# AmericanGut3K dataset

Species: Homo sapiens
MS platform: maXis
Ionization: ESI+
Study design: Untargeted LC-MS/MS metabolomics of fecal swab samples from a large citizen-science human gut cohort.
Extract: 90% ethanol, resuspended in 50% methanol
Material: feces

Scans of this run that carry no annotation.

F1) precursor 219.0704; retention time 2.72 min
113.039: 38; 126.041: 44; 146.041: 70; 155.047: 64; 161.064: 162
168.055: 256; 190.068: 390; 196.063: 42; 205.143: 68; 219.070: 1000

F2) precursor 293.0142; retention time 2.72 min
193.131: 79; 196.087: 100; 207.058: 103; 216.122: 88; 218.097: 126
267.053: 73; 268.978: 88; 284.858: 120; 291.189: 76; 293.013: 1000

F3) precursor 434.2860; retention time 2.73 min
89.059: 337; 133.085: 386; 177.112: 192; 221.138: 57; 327.200: 30
371.229: 31; 415.254: 1000; 416.259: 218; 417.259: 48; 432.281: 318

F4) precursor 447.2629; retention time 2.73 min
89.058: 463; 103.037: 377; 133.086: 438; 147.065: 273; 177.116: 217
191.091: 319; 411.224: 1000; 412.225: 194; 429.233: 666; 447.262: 248

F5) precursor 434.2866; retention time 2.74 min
89.059: 299; 133.085: 351; 177.112: 206; 221.138: 74; 327.201: 36
371.228: 41; 415.254: 1000; 416.257: 247; 417.259: 56; 432.280: 368

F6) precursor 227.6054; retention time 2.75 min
139.052: 159; 145.017: 172; 161.065: 478; 163.028: 220; 174.075: 154
181.039: 247; 183.076: 547; 205.092: 1000; 207.054: 512; 225.064: 149

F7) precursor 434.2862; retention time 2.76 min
89.059: 296; 133.085: 359; 177.112: 193; 221.138: 68; 327.200: 34
371.227: 37; 415.254: 1000; 416.257: 256; 417.259: 60; 432.280: 362

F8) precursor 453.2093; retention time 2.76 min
393.209: 98; 394.214: 20; 451.214: 1000; 453.209: 339

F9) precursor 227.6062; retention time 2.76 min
126.042: 112; 139.054: 150; 145.017: 132; 161.065: 507; 163.028: 186
181.037: 127; 183.078: 473; 189.043: 184; 205.091: 1000; 207.054: 367

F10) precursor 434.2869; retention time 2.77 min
89.059: 369; 133.085: 413; 177.112: 209; 221.138: 69; 327.201: 34
371.227: 40; 415.254: 1000; 416.257: 225; 417.260: 56; 432.280: 331

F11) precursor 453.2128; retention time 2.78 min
393.211: 114; 394.214: 22; 451.215: 1000; 453.213: 96

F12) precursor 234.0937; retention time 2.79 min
103.034: 49; 139.051: 88; 146.041: 65; 161.064: 255; 174.073: 63
182.061: 49; 183.078: 128; 205.093: 222; 207.052: 62; 234.095: 1000

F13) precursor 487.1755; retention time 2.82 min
89.058: 23; 103.040: 23; 147.065: 21; 207.047: 47; 429.169: 283
430.170: 83; 455.252: 59; 467.165: 105; 473.269: 37; 487.176: 1000

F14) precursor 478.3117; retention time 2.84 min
89.059: 301; 133.085: 347; 177.112: 210; 221.138: 75; 265.164: 42
415.253: 32; 459.280: 1000; 460.284: 245; 461.285: 46; 476.306: 620

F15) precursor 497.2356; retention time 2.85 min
145.017: 18; 495.164: 22; 495.240: 800; 497.236: 1000

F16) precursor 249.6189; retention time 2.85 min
161.066: 255; 163.029: 127; 174.072: 119; 183.079: 289; 189.043: 209
205.091: 397; 207.054: 466; 225.064: 121; 227.104: 1000; 233.069: 194

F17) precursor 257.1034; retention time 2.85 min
147.037: 888; 160.047: 152; 178.987: 137; 182.056: 426; 204.076: 193
205.016: 208; 205.092: 171; 234.094: 289; 249.048: 258; 257.105: 1000

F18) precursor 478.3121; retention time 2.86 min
89.059: 315; 133.085: 365; 177.112: 207; 221.138: 74; 265.164: 43
415.253: 35; 459.280: 1000; 460.283: 243; 461.285: 49; 476.306: 614

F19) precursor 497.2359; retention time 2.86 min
437.236: 98; 495.241: 1000; 497.237: 191

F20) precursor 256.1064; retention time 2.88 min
146.039: 65; 152.059: 57; 161.065: 156; 168.055: 135; 183.078: 95
203.078: 45; 205.017: 61; 205.091: 109; 227.108: 74; 256.107: 1000

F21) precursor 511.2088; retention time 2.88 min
207.056: 21; 393.213: 54; 451.212: 123; 452.217: 33; 509.219: 1000
511.209: 420

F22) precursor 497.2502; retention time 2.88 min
437.236: 108; 438.239: 25; 495.241: 1000

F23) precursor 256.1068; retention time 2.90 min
146.041: 147; 152.058: 81; 155.047: 76; 174.072: 77; 183.077: 268
196.087: 77; 205.098: 120; 227.102: 75; 251.079: 79; 256.107: 1000

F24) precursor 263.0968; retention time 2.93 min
146.040: 94; 161.066: 87; 168.054: 195; 181.060: 110; 190.067: 85
203.072: 108; 212.081: 89; 225.090: 80; 240.093: 85; 263.097: 1000

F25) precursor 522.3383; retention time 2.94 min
89.059: 322; 133.085: 361; 177.111: 197; 221.138: 72; 265.164: 47
503.307: 1000; 504.309: 233; 505.312: 53; 520.333: 945; 522.339: 51

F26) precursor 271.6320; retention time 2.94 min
145.017: 199; 161.064: 272; 183.080: 190; 189.043: 244; 205.091: 221
207.053: 397; 227.104: 479; 233.071: 325; 249.118: 1000; 251.079: 478

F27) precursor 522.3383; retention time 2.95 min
89.059: 419; 133.085: 467; 177.111: 221; 221.138: 78; 265.164: 45
503.306: 1000; 504.310: 236; 505.312: 50; 520.333: 924; 522.338: 55

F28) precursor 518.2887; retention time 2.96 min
87.043: 30; 89.059: 379; 103.038: 43; 133.085: 417; 177.112: 208
221.138: 63; 265.164: 34; 309.190: 32; 503.306: 1000; 504.309: 157

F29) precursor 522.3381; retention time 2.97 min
89.059: 410; 133.085: 451; 177.112: 224; 221.138: 73; 265.163: 39
503.306: 1000; 504.310: 218; 505.312: 51; 520.333: 941; 522.337: 48

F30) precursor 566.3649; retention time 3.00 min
87.043: 35; 89.059: 339; 133.085: 364; 177.111: 159; 221.138: 48
547.332: 696; 548.336: 170; 549.338: 42; 564.359: 1000; 566.364: 58

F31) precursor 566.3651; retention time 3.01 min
89.059: 295; 133.085: 326; 177.112: 154; 221.138: 55; 265.164: 36
547.333: 698; 548.336: 186; 549.338: 46; 564.359: 1000; 566.365: 61

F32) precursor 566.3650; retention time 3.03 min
87.043: 31; 89.059: 345; 133.085: 376; 177.112: 165; 221.138: 49
547.333: 704; 548.336: 166; 549.339: 40; 564.359: 1000; 566.365: 62

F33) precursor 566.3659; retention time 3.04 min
87.043: 25; 89.059: 288; 133.085: 315; 177.112: 129; 221.138: 41
547.333: 667; 548.335: 157; 549.339: 37; 564.359: 1000; 566.365: 58

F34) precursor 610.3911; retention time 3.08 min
87.043: 35; 89.059: 279; 133.085: 295; 177.112: 113; 221.137: 28
591.359: 462; 592.362: 124; 593.365: 28; 608.386: 1000; 610.390: 65

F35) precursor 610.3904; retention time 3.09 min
87.043: 23; 89.059: 241; 133.085: 274; 177.112: 116; 221.138: 39
591.359: 511; 592.362: 142; 593.365: 29; 608.386: 1000; 610.390: 74

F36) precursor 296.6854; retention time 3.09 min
80.054: 210; 89.059: 1000; 102.067: 200; 124.080: 189; 133.085: 806
134.089: 53; 146.094: 104; 155.100: 218; 177.112: 385; 221.139: 59

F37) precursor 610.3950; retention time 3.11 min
87.043: 23; 89.059: 240; 133.085: 265; 177.112: 104; 221.139: 34
591.360: 447; 592.362: 117; 593.366: 30; 608.386: 1000; 610.391: 63

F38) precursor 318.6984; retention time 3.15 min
80.053: 185; 89.059: 1000; 102.067: 224; 124.080: 211; 133.085: 955
146.094: 161; 155.098: 224; 177.112: 369; 199.124: 79; 221.139: 95

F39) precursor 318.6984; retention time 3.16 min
80.053: 156; 89.059: 975; 102.067: 212; 124.080: 204; 133.086: 1000
146.093: 120; 155.099: 199; 177.111: 358; 199.125: 75; 221.138: 77

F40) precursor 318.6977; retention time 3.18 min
80.053: 135; 89.059: 914; 102.067: 217; 124.080: 169; 133.085: 1000
146.093: 116; 155.099: 259; 168.106: 81; 177.112: 347; 199.127: 80

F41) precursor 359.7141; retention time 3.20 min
89.059: 1000; 133.085: 656; 144.077: 400; 166.090: 472; 177.111: 339
188.104: 459; 210.116: 255; 221.138: 165; 232.130: 233; 351.200: 391

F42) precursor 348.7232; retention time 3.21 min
89.059: 1000; 102.067: 167; 124.080: 109; 133.085: 962; 155.099: 313
177.112: 648; 199.126: 228; 221.138: 277; 340.211: 171; 347.169: 102

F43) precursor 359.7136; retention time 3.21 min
89.059: 1000; 133.085: 646; 144.077: 396; 166.090: 423; 177.112: 270
188.103: 295; 210.116: 215; 221.140: 133; 340.715: 130; 351.203: 312

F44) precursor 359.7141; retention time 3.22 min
89.059: 1000; 133.085: 672; 144.078: 430; 166.090: 418; 177.112: 286
188.102: 326; 210.115: 191; 221.139: 141; 351.200: 338; 351.702: 181

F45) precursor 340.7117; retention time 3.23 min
80.054: 144; 87.043: 78; 89.059: 1000; 102.067: 206; 124.080: 183
133.085: 925; 146.094: 97; 155.099: 215; 177.112: 400; 199.127: 76

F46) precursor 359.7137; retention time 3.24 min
89.058: 1000; 133.085: 751; 144.077: 411; 166.090: 474; 177.111: 377
188.101: 351; 210.116: 265; 232.128: 164; 337.172: 120; 351.202: 337

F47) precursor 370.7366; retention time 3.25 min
89.058: 1000; 124.081: 167; 133.086: 967; 155.099: 196; 177.112: 482
199.124: 155; 221.139: 308; 243.152: 116; 362.222: 154; 369.184: 297

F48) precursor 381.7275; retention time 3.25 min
89.059: 1000; 133.085: 819; 144.077: 266; 166.089: 325; 177.110: 433
188.103: 451; 221.138: 257; 232.129: 261; 362.723: 236; 373.213: 355

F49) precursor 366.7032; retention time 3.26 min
89.058: 757; 103.038: 1000; 133.085: 527; 144.078: 358; 173.079: 616
177.111: 355; 195.092: 345; 210.117: 345; 221.138: 269; 232.130: 261

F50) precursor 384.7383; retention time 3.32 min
80.054: 133; 87.043: 131; 89.058: 997; 102.067: 174; 124.081: 212
133.085: 1000; 155.099: 250; 177.112: 548; 199.125: 87; 221.139: 139

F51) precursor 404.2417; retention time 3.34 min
89.059: 1000; 133.085: 829; 144.077: 396; 166.090: 615; 177.111: 383
188.103: 618; 210.118: 260; 232.129: 298; 395.227: 639; 395.730: 324

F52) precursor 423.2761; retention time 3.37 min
89.058: 1000; 133.085: 985; 177.111: 800; 199.125: 307; 221.138: 387
243.152: 204; 406.251: 836; 406.752: 283; 414.763: 345; 417.240: 309

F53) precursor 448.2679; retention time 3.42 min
89.058: 1000; 133.085: 721; 166.089: 465; 177.112: 516; 188.103: 292
210.116: 293; 232.129: 215; 428.769: 177; 439.253: 544; 439.758: 196

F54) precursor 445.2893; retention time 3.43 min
89.059: 1000; 133.086: 986; 166.090: 181; 177.111: 514; 188.103: 191
221.140: 282; 265.163: 180; 428.264: 420; 436.777: 245; 437.276: 206

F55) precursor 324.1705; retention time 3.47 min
235.086: 27; 236.093: 29; 237.103: 50; 238.108: 17; 251.119: 393
252.124: 315; 253.129: 25; 279.112: 98; 280.117: 28; 324.170: 1000

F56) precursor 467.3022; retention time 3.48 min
89.059: 1000; 133.085: 997; 166.091: 170; 177.112: 769; 199.125: 185
221.138: 346; 450.277: 352; 458.789: 353; 461.265: 226; 465.248: 167

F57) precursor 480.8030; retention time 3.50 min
89.058: 1000; 133.085: 956; 166.090: 97; 177.112: 476; 188.105: 112
199.128: 163; 221.138: 316; 243.151: 121; 265.164: 92; 479.245: 285

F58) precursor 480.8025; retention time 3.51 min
87.043: 205; 89.058: 969; 133.085: 1000; 155.099: 131; 177.111: 674
199.126: 226; 221.138: 382; 243.153: 199; 265.165: 119; 479.247: 319

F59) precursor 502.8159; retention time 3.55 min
87.042: 124; 89.059: 844; 131.069: 122; 133.085: 1000; 177.112: 604
199.125: 213; 221.140: 317; 243.152: 222; 494.803: 131; 501.263: 219

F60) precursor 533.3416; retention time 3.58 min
89.058: 826; 133.085: 1000; 177.113: 638; 221.138: 288; 232.131: 231
516.316: 369; 524.826: 924; 525.329: 508; 527.305: 597; 533.341: 304

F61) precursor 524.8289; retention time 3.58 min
89.058: 926; 133.086: 1000; 134.088: 115; 166.089: 116; 177.111: 780
199.125: 213; 221.138: 340; 243.149: 181; 265.163: 125; 523.276: 314

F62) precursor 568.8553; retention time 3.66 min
89.059: 779; 133.085: 1000; 134.087: 162; 177.112: 494; 199.124: 137
221.137: 355; 232.129: 125; 243.151: 155; 265.164: 183; 567.302: 238

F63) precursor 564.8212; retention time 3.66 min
89.058: 653; 103.038: 315; 133.085: 1000; 177.112: 528; 199.129: 154
553.830: 207; 554.340: 237; 562.347: 311; 562.849: 195; 564.819: 365

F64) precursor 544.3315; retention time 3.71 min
89.058: 189; 133.085: 82; 177.113: 119; 201.112: 1000; 245.136: 184
289.158: 104; 509.298: 315; 510.301: 123; 527.305: 443; 544.338: 574

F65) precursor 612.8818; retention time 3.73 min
87.042: 155; 89.059: 959; 117.087: 121; 133.085: 1000; 177.112: 983
199.127: 234; 221.138: 231; 243.156: 284; 611.326: 420; 612.882: 254

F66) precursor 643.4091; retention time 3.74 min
89.059: 564; 133.086: 661; 177.112: 667; 221.136: 185; 634.896: 854
635.396: 545; 635.901: 145; 637.379: 336; 637.875: 164; 643.409: 1000

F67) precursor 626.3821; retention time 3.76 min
89.059: 381; 133.085: 546; 155.100: 137; 177.111: 395; 221.137: 229
353.209: 147; 623.033: 1000; 623.857: 272; 624.034: 249; 624.369: 210

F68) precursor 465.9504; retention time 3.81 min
89.059: 775; 124.079: 216; 133.086: 1000; 144.075: 151; 146.094: 142
155.097: 199; 166.091: 274; 177.112: 568; 210.114: 267; 221.141: 186

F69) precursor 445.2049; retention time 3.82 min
89.058: 182; 102.066: 77; 124.082: 139; 133.085: 189; 155.103: 75
177.113: 91; 275.110: 124; 387.196: 54; 430.328: 92; 445.205: 1000

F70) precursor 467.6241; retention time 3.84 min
89.059: 146; 133.085: 219; 177.112: 170; 215.127: 1000; 221.138: 62
259.154: 64; 303.179: 79; 345.147: 60; 435.256: 193; 453.266: 227

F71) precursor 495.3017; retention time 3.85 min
89.059: 664; 133.085: 1000; 177.112: 488; 210.118: 285; 221.138: 442
232.126: 153; 276.161: 184; 396.325: 321; 414.335: 622; 495.295: 149

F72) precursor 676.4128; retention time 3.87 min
89.059: 247; 133.089: 91; 183.102: 142; 201.110: 939; 202.114: 249
289.166: 99; 333.188: 149; 605.037: 99; 659.373: 181; 676.415: 1000

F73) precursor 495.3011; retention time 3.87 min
89.058: 811; 102.067: 250; 133.086: 1000; 155.099: 363; 166.089: 245
177.111: 461; 188.101: 258; 215.126: 221; 221.136: 257; 414.339: 376

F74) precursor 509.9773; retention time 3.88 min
89.059: 362; 133.084: 670; 146.093: 109; 155.098: 139; 177.111: 460
199.127: 125; 215.126: 1000; 221.134: 182; 479.282: 151; 497.298: 216

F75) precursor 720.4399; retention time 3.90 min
89.058: 109; 103.039: 127; 133.084: 371; 183.101: 180; 201.113: 896
202.116: 142; 333.179: 89; 703.425: 135; 718.905: 104; 720.440: 1000

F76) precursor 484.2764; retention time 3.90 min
87.042: 123; 89.063: 180; 102.066: 175; 103.038: 204; 124.081: 190
133.085: 472; 168.105: 127; 177.113: 139; 215.127: 1000; 484.273: 208

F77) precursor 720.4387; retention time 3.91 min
80.951: 107; 201.115: 722; 221.140: 117; 227.127: 145; 245.141: 117
265.138: 110; 289.169: 204; 342.233: 128; 428.227: 117; 720.440: 1000

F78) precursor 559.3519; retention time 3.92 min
89.059: 96; 133.085: 83; 215.127: 1000; 216.131: 159; 259.154: 152
303.181: 112; 523.313: 181; 541.325: 180; 542.325: 65; 559.355: 131

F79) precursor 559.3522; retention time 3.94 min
133.085: 71; 215.128: 1000; 216.130: 95; 259.154: 114; 303.179: 100
523.312: 192; 524.314: 56; 541.323: 226; 542.326: 68; 559.352: 122

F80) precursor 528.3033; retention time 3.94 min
89.058: 521; 102.066: 356; 133.085: 343; 177.114: 597; 185.116: 181
215.129: 1000; 303.176: 209; 447.270: 211; 465.267: 271; 525.286: 192

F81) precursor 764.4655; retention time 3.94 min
133.085: 341; 201.109: 581; 245.147: 167; 289.168: 118; 451.183: 113
461.127: 113; 595.346: 118; 615.399: 118; 762.413: 144; 764.465: 1000

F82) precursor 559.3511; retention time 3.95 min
89.058: 79; 133.086: 78; 215.127: 1000; 216.132: 114; 259.154: 128
303.182: 120; 523.309: 200; 541.322: 196; 542.325: 66; 559.351: 122

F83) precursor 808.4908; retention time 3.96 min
128.060: 129; 177.110: 201; 183.100: 136; 201.112: 731; 243.150: 139
245.135: 337; 289.164: 269; 669.110: 133; 804.480: 208; 808.486: 1000

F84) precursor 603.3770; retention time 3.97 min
89.059: 85; 133.085: 69; 215.127: 1000; 216.131: 115; 259.155: 134
303.178: 157; 347.208: 60; 567.336: 99; 585.350: 148; 603.377: 124

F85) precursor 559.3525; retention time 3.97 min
89.059: 108; 133.085: 169; 215.127: 1000; 216.131: 109; 303.179: 74
523.313: 222; 524.310: 59; 541.321: 271; 542.324: 61; 559.351: 135

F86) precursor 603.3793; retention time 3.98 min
133.085: 72; 215.127: 1000; 216.131: 104; 259.153: 126; 303.180: 106
347.206: 62; 567.339: 122; 585.350: 215; 586.350: 69; 603.379: 221

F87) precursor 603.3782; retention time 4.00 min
89.059: 90; 133.084: 70; 215.128: 1000; 216.131: 96; 259.155: 149
303.178: 112; 567.336: 140; 585.347: 187; 586.356: 60; 603.380: 230

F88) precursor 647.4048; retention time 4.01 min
89.059: 105; 133.085: 99; 215.128: 1000; 216.132: 80; 259.153: 160
303.180: 138; 347.207: 71; 611.363: 99; 629.372: 98; 647.406: 243

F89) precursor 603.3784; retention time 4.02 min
89.060: 71; 133.085: 108; 177.112: 97; 215.127: 1000; 216.130: 126
259.154: 125; 303.180: 112; 567.342: 155; 585.347: 220; 603.381: 197

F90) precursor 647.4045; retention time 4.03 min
89.059: 86; 133.085: 81; 197.118: 69; 215.128: 1000; 216.131: 126
259.155: 155; 303.179: 161; 611.364: 135; 629.374: 138; 647.403: 282

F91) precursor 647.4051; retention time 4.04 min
89.059: 75; 133.085: 110; 215.127: 1000; 216.130: 119; 259.155: 146
303.182: 111; 347.206: 54; 611.367: 81; 629.375: 177; 647.406: 287

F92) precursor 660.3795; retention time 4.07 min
133.089: 146; 147.093: 122; 177.111: 310; 185.115: 141; 215.128: 1000
216.130: 167; 645.380: 141; 657.088: 148; 658.394: 167; 660.379: 621

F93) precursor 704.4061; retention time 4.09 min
133.086: 256; 185.118: 168; 197.118: 112; 215.129: 548; 216.130: 176
259.155: 141; 260.158: 106; 303.178: 178; 347.197: 121; 704.412: 1000

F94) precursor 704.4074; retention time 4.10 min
87.042: 104; 103.038: 138; 115.077: 106; 133.084: 200; 143.106: 92
215.126: 642; 295.699: 114; 347.205: 104; 701.959: 102; 704.406: 1000

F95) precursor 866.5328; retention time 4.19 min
89.058: 75; 133.086: 93; 197.118: 46; 215.127: 503; 216.132: 83
241.148: 89; 259.155: 165; 303.179: 100; 849.503: 37; 866.537: 1000

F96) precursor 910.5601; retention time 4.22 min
89.061: 176; 133.087: 261; 185.130: 146; 215.130: 973; 259.155: 292
736.242: 142; 806.309: 190; 830.771: 163; 841.338: 153; 910.568: 1000

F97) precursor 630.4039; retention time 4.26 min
133.084: 114; 155.108: 62; 199.132: 1000; 200.136: 277; 221.141: 64
230.152: 49; 287.182: 62; 555.116: 45; 595.374: 128; 630.408: 498

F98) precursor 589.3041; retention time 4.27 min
199.133: 1000; 299.140: 121; 346.189: 120; 464.218: 260; 465.223: 137
466.232: 160; 551.347: 177; 586.380: 233; 587.379: 158; 589.306: 511

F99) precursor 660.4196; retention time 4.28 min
133.085: 235; 229.144: 667; 230.150: 133; 273.162: 191; 317.198: 139
625.391: 133; 643.383: 288; 657.330: 175; 658.393: 241; 660.421: 1000

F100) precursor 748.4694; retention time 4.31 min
89.057: 142; 133.085: 137; 177.110: 105; 229.142: 873; 230.144: 94
274.171: 98; 317.190: 129; 361.223: 86; 731.446: 129; 748.473: 1000

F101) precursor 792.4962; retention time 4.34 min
89.059: 108; 177.113: 115; 211.131: 169; 229.144: 1000; 230.145: 195
273.172: 282; 317.193: 329; 321.243: 99; 510.922: 99; 792.490: 664

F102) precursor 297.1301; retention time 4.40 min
95.084: 147; 123.990: 147; 141.093: 103; 149.084: 94; 216.130: 100
237.115: 211; 279.139: 91; 279.219: 132; 285.106: 103; 297.133: 1000

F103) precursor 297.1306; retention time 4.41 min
95.085: 290; 134.064: 106; 136.063: 75; 155.105: 75; 175.074: 83
214.179: 73; 235.160: 60; 249.142: 73; 295.156: 78; 297.134: 1000

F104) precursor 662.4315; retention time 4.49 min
89.059: 111; 133.084: 86; 143.106: 1000; 177.113: 54; 221.144: 57
583.381: 53; 645.411: 164; 646.438: 73; 660.384: 56; 662.437: 750

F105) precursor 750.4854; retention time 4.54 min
133.088: 262; 143.106: 1000; 160.127: 87; 247.186: 102; 275.126: 94
401.186: 85; 505.022: 106; 597.322: 106; 748.249: 258; 750.489: 930

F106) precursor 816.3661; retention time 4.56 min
133.091: 217; 171.118: 131; 193.052: 457; 238.079: 136; 385.092: 502
429.123: 749; 430.121: 238; 473.145: 278; 812.469: 265; 816.360: 1000

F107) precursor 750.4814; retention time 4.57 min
133.085: 106; 143.107: 650; 144.115: 83; 590.347: 81; 733.457: 101
747.453: 79; 748.415: 87; 748.466: 81; 748.524: 86; 750.484: 1000

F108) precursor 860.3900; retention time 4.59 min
193.049: 351; 341.060: 139; 385.092: 589; 429.121: 1000; 430.118: 136
473.154: 365; 474.146: 156; 517.170: 178; 843.366: 354; 860.389: 739

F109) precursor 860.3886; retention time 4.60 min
215.128: 196; 237.077: 289; 359.082: 154; 385.095: 503; 393.665: 154
429.120: 1000; 473.043: 157; 844.278: 151; 857.491: 202; 860.390: 590

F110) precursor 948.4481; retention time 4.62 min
133.089: 270; 385.091: 452; 386.093: 159; 429.119: 1000; 473.137: 235
474.142: 145; 517.182: 203; 929.512: 133; 931.412: 339; 948.446: 710

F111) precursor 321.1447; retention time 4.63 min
97.099: 110; 117.069: 76; 129.072: 88; 166.125: 71; 190.173: 130
223.030: 121; 273.077: 113; 300.683: 113; 319.209: 184; 321.146: 1000

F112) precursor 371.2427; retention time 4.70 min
142.945: 117; 159.115: 111; 177.125: 157; 189.072: 111; 229.017: 94
237.148: 339; 312.936: 103; 369.187: 202; 369.244: 131; 371.241: 1000

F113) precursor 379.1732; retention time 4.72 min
79.053: 104; 93.068: 335; 121.099: 1000; 122.105: 281; 135.118: 126
237.148: 231; 301.166: 611; 302.176: 107; 319.154: 206; 379.169: 501

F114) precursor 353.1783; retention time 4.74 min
119.086: 861; 149.022: 945; 178.883: 639; 195.123: 722; 223.080: 667
270.148: 889; 291.235: 833; 300.044: 1000; 306.184: 750; 314.158: 639

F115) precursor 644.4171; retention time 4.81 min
89.061: 851; 133.085: 1000; 169.124: 851; 199.124: 671; 387.229: 657
517.323: 671; 585.241: 642; 597.268: 657; 627.385: 791; 641.327: 642

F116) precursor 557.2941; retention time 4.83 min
89.056: 120; 117.090: 373; 118.094: 135; 169.125: 224; 175.133: 610
233.172: 449; 541.396: 1000; 542.406: 233; 555.242: 305; 557.297: 625

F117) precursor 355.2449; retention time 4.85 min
123.079: 55; 130.078: 53; 145.053: 53; 152.989: 60; 159.113: 60
218.141: 55; 225.071: 70; 247.211: 68; 294.134: 73; 355.248: 1000

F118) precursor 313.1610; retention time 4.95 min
129.071: 85; 163.075: 69; 191.107: 102; 210.112: 79; 226.155: 65
237.110: 91; 245.162: 94; 253.165: 81; 293.178: 73; 313.165: 1000
